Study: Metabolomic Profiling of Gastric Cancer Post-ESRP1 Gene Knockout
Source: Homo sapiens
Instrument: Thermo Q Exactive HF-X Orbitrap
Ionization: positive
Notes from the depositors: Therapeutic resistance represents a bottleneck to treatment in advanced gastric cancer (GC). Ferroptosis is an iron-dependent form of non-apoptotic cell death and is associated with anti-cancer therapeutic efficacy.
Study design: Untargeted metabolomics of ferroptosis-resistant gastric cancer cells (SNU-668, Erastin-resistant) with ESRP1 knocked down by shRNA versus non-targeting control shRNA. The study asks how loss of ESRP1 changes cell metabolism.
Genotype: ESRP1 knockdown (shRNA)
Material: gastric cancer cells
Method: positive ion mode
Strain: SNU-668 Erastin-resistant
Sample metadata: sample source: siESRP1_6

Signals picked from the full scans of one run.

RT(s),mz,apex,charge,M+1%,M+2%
384,558.436,2.0e6,-,-,-
384,733.555,2.0e6,-,-,-
384,759.571,1.9e6,-,-,-
384,528.498,1.7e6,-,-,-
384,298.222,1.6e6,-,-,-
384,468.388,1.5e6,-,-,-
384,514.482,1.3e6,-,-,-
384,105.043,1.2e6,-,-,-
384,425.286,1.1e6,-,-,-
384,167.107,1.0e6,-,-,-
384,437.234,1.0e6,-,-,-
384,331.208,9.9e5,-,-,-
385,429.318,3.5e6,-,-,-
385,266.247,2.9e6,-,-,-
385,563.550,2.9e6,-,-,-
385,531.391,2.3e6,-,-,-
385,424.281,2.2e6,-,-,-
385,570.456,2.0e6,-,-,-
385,313.273,1.9e6,-,-,-
385,560.419,1.2e6,-,-,-
385,149.096,1.2e6,-,-,-
385,163.133,8.3e5,-,-,-
385,454.292,1.1e7,1,22,-
385,219.210,1.1e7,1,16,-
385,535.518,5.0e6,-,-,-
385,84.095,3.7e6,-,-,-
385,476.274,3.3e6,-,-,-
385,303.231,2.4e6,-,-,-
385,507.488,2.2e6,-,-,-
385,282.366,2.1e6,-,-,-
385,103.095,2.1e6,-,-,-
385,352.320,1.4e6,-,-,-
385,144.175,1.3e6,-,-,-
385,387.136,1.3e6,-,-,-
385,526.430,1.3e6,-,-,-
385,499.359,1.2e6,-,-,-
385,145.101,1.1e6,-,-,-
385,746.604,9.8e5,-,-,-
385,348.287,9.6e5,-,-,-
386,780.553,9.5e6,1,37,-
